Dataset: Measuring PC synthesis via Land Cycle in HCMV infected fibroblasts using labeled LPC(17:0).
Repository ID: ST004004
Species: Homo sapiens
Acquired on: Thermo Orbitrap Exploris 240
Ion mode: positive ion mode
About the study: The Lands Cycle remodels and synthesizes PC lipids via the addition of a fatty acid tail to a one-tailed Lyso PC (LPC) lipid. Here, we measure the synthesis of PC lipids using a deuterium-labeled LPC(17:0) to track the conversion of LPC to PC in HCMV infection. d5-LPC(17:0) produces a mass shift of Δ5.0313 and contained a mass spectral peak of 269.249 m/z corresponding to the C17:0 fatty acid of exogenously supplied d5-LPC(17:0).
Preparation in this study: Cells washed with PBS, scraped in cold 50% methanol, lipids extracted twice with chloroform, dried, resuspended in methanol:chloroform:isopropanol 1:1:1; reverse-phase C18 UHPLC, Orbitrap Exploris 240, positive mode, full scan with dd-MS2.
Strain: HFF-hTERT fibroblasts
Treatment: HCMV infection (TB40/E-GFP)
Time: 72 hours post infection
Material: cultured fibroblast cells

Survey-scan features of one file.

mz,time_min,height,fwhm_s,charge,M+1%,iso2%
804.237,9.34,1.3e5,3,-,-,-
681.435,9.34,1.1e5,9,-,-,-
805.237,9.35,2.5e5,4,2,99,-
811.529,9.35,1.7e5,9,-,-,-
371.101,9.35,1.1e5,30,-,-,-
696.686,9.36,1.9e5,19,-,-,-
818.656,9.36,1.0e5,14,-,-,-
1592.440,9.36,1.0e5,2,-,-,-
658.650,9.37,6.0e5,5,1,53,17
907.698,9.37,1.1e5,13,-,-,-
702.661,9.38,2.3e5,6,-,-,-
812.699,9.39,8.6e5,18,1,47,-
858.722,9.39,5.9e5,20,1,50,-
896.791,9.39,3.9e5,12,1,57,-
902.745,9.39,3.8e5,13,1,56,-
766.692,9.39,3.6e5,17,-,-,-
904.796,9.39,3.6e5,6,-,-,-
1295.167,9.39,3.6e5,4,1,80,33
777.783,9.39,3.4e5,3,1,46,-
870.775,9.39,2.5e5,16,-,-,-
942.812,9.39,2.4e5,7,1,54,-
917.800,9.39,2.3e5,6,-,-,-
867.747,9.39,2.3e5,8,-,-,-
831.702,9.39,2.3e5,9,-,-,-
998.834,9.39,1.9e5,7,-,-,-
886.749,9.39,1.9e5,7,1,65,-
948.785,9.39,1.7e5,9,1,88,-
986.838,9.39,1.6e5,8,-,-,-
750.558,9.39,1.6e5,6,-,-,-
880.715,9.39,1.5e5,15,1,46,-
783.691,9.39,1.3e5,13,-,-,-
766.634,9.39,1.3e5,14,-,-,-
946.806,9.39,1.3e5,9,-,-,-
906.808,9.39,1.3e5,9,-,-,-
894.771,9.39,1.2e5,20,-,-,-
936.821,9.39,1.2e5,21,-,-,-
883.778,9.39,1.2e5,21,-,-,-
935.810,9.39,1.2e5,21,-,-,-
826.663,9.39,1.2e5,16,-,-,-
866.779,9.39,1.2e5,4,-,-,-
692.619,9.39,1.1e5,4,-,-,-
842.691,9.39,1.1e5,14,-,-,-
825.657,9.39,1.1e5,18,-,-,-
916.760,9.39,9.5e4,5,-,-,-
1300.123,9.40,7.7e5,5,1,94,39
855.748,9.40,1.5e5,19,-,-,-
704.692,9.40,1.1e5,18,-,-,-
578.481,9.40,1.0e5,12,-,-,-
323.294,9.40,1.0e5,18,-,-,-
715.546,9.42,8.0e5,5,1,44,-
625.576,9.42,6.6e5,6,1,39,-
663.533,9.42,5.4e5,5,1,43,-
777.517,9.42,1.7e5,4,-,-,-
732.532,9.42,1.2e5,5,-,-,-
1267.173,9.43,5.5e5,3,1,84,41
698.666,9.43,5.0e5,4,1,37,60
922.725,9.43,3.6e5,23,1,59,-
770.706,9.43,3.6e5,5,1,55,-
669.614,9.43,3.6e5,4,-,-,-
783.534,9.43,2.7e5,4,-,-,-
686.612,9.43,2.5e5,5,1,49,-
656.617,9.43,2.4e5,5,-,-,-
705.518,9.43,2.3e5,4,-,-,-
854.743,9.43,2.2e5,22,-,-,-
905.800,9.43,2.0e5,16,-,-,-
709.529,9.43,2.0e5,4,-,-,-
691.566,9.43,1.7e5,6,-,-,-
724.681,9.43,1.3e5,4,-,-,-
1290.139,9.43,1.2e5,4,1,94,-
1032.879,9.43,1.2e5,6,-,-,-
1012.854,9.44,8.9e5,10,1,63,26
781.711,9.44,6.4e5,16,-,-,-
996.859,9.44,5.0e5,14,1,75,-
846.293,9.44,4.5e5,9,1,86,74
847.723,9.44,4.5e5,14,-,-,-
1382.398,9.44,4.1e5,4,1,133,-
808.702,9.44,4.1e5,21,1,57,-
830.699,9.44,3.0e5,16,-,-,-
866.745,9.44,3.0e5,13,-,-,-
930.812,9.44,2.8e5,16,-,-,-
877.729,9.44,2.4e5,17,1,82,-
1175.358,9.44,2.4e5,12,-,-,-
765.578,9.44,2.0e5,23,-,-,-
767.696,9.44,1.9e5,11,-,-,-
851.521,9.44,1.4e5,2,-,-,-
738.660,9.44,1.3e5,16,-,-,-
629.554,9.44,1.3e5,14,-,-,-
1037.837,9.44,1.3e5,4,-,-,-
713.548,9.44,1.1e5,2,-,-,-
740.712,9.44,1.1e5,14,-,-,-
1178.355,9.44,1.0e5,11,-,-,-
893.800,9.44,1.0e5,24,-,-,-
788.685,9.44,9.9e4,9,-,-,-
933.716,9.45,4.6e5,12,1,69,-
699.652,9.45,4.3e5,12,1,71,30
917.721,9.45,3.1e5,16,-,-,-
829.733,9.45,1.1e5,22,-,-,-
864.705,9.45,1.1e5,13,-,-,-
982.842,9.47,1.1e5,16,-,-,-
813.657,9.47,9.5e4,13,-,-,-
634.650,9.48,4.7e5,5,1,52,-
668.619,9.48,1.6e5,8,-,-,-
652.660,9.49,5.8e5,5,1,46,-
753.780,9.49,1.2e5,3,-,-,-
702.573,9.50,1.7e5,27,-,-,-
814.666,9.51,1.1e5,6,-,-,-
892.760,9.52,3.1e5,17,1,67,-
801.722,9.52,2.3e5,16,-,-,-
678.677,9.52,1.9e5,4,1,44,-
931.816,9.52,1.4e5,18,-,-,-
846.720,9.53,6.6e5,16,-,-,-
721.579,9.53,2.2e5,15,-,-,-
1176.357,9.53,2.1e5,12,1,70,-
1174.357,9.53,2.1e5,13,-,-,-
660.665,9.53,1.7e5,5,1,41,-
727.684,9.53,1.4e5,3,1,62,-
851.673,9.53,1.2e5,11,1,64,-
288.922,9.53,1.2e5,50,-,-,-
862.684,9.54,1.6e5,11,-,-,-
970.830,9.55,2.8e5,9,-,-,-
664.660,9.55,2.2e5,6,1,64,-
646.650,9.55,1.5e5,6,-,-,-
911.727,9.55,1.0e5,12,-,-,-
886.734,9.58,7.1e5,10,1,58,-
861.680,9.58,2.7e5,9,-,-,-
918.724,9.58,2.2e5,16,-,-,-
891.689,9.58,2.1e5,9,1,65,-
758.629,9.58,1.8e5,19,-,-,-
694.635,9.58,1.7e5,8,1,48,-
722.581,9.58,1.3e5,10,-,-,-
838.715,9.59,4.6e5,18,1,65,-
796.702,9.59,3.9e5,18,-,-,-
842.246,9.59,3.0e5,4,2,98,-
596.561,9.59,2.6e5,43,-,-,-
623.580,9.59,2.0e5,27,-,-,-
841.245,9.59,1.5e5,3,-,-,-
840.681,9.59,1.1e5,10,-,-,-
801.657,9.60,1.0e5,13,-,-,-
940.818,9.61,5.7e5,10,1,70,-
834.718,9.61,5.7e5,16,1,69,-
971.833,9.61,1.9e5,8,-,-,-
910.716,9.61,1.8e5,9,-,-,-
946.806,9.61,1.3e5,16,-,-,-
988.853,9.62,4.8e5,8,1,58,-
800.719,9.62,4.4e5,16,-,-,-
926.802,9.62,2.5e5,9,1,45,-
922.806,9.62,2.3e5,16,1,50,-
732.617,9.62,2.3e5,17,-,-,-
701.601,9.62,1.9e5,16,-,-,-
880.796,9.62,1.7e5,13,1,59,-
919.816,9.62,1.6e5,8,-,-,-
975.841,9.62,1.3e5,8,-,-,-
746.630,9.62,1.2e5,15,-,-,-
843.745,9.62,1.1e5,6,-,-,-
949.824,9.62,1.1e5,11,-,-,-
799.685,9.62,1.0e5,21,-,-,-
1094.867,9.62,1.0e5,14,-,-,-
912.823,9.62,9.5e4,4,-,-,-
802.725,9.62,9.5e4,11,-,-,-
797.707,9.63,2.8e5,16,1,31,-
933.792,9.63,2.4e5,14,1,90,-
864.730,9.64,4.8e5,10,1,42,-
706.594,9.64,3.3e5,17,-,-,-
890.745,9.64,3.2e5,9,1,45,-
761.545,9.64,2.5e5,18,-,-,-
948.741,9.64,1.7e5,18,1,67,-
974.836,9.64,1.3e5,17,-,-,-
878.741,9.64,1.3e5,6,-,-,-
789.566,9.64,1.2e5,18,-,-,-
710.702,9.64,1.2e5,16,-,-,-
681.483,9.64,1.0e5,13,-,-,-
687.641,9.64,9.8e4,19,-,-,-
909.712,9.65,2.5e5,13,-,-,-
824.696,9.65,1.3e5,9,-,-,-
1093.862,9.65,1.0e5,18,-,-,-
833.241,9.65,1.0e5,17,-,-,-
908.735,9.66,1.9e5,20,-,-,-
858.694,9.67,2.4e5,6,1,64,-
839.560,9.67,2.2e5,18,-,-,-
853.731,9.67,1.8e5,13,-,-,-
833.542,9.67,1.3e5,16,-,-,-
685.414,9.67,1.2e5,31,-,-,-
780.621,9.67,9.9e4,5,-,-,-
1015.872,9.69,3.4e5,14,-,-,-
773.580,9.69,1.2e5,18,-,-,-
733.621,9.69,1.2e5,11,-,-,-
737.726,9.71,1.2e5,4,2,85,-
827.673,9.72,9.7e4,9,-,-,-
860.734,9.73,6.4e5,15,1,61,-
622.577,9.73,4.7e5,31,-,-,-
935.731,9.73,4.4e5,13,1,69,-
482.428,9.73,4.1e5,18,-,-,-
893.721,9.73,3.9e5,14,1,72,-
720.562,9.73,3.8e5,19,-,-,-
702.639,9.73,2.0e5,16,-,-,-
906.812,9.73,2.0e5,10,-,-,-
1456.417,9.73,1.9e5,4,1,137,-
915.706,9.73,1.8e5,25,-,-,-
706.671,9.73,1.6e5,33,-,-,-
1347.168,9.73,1.5e5,18,-,-,-
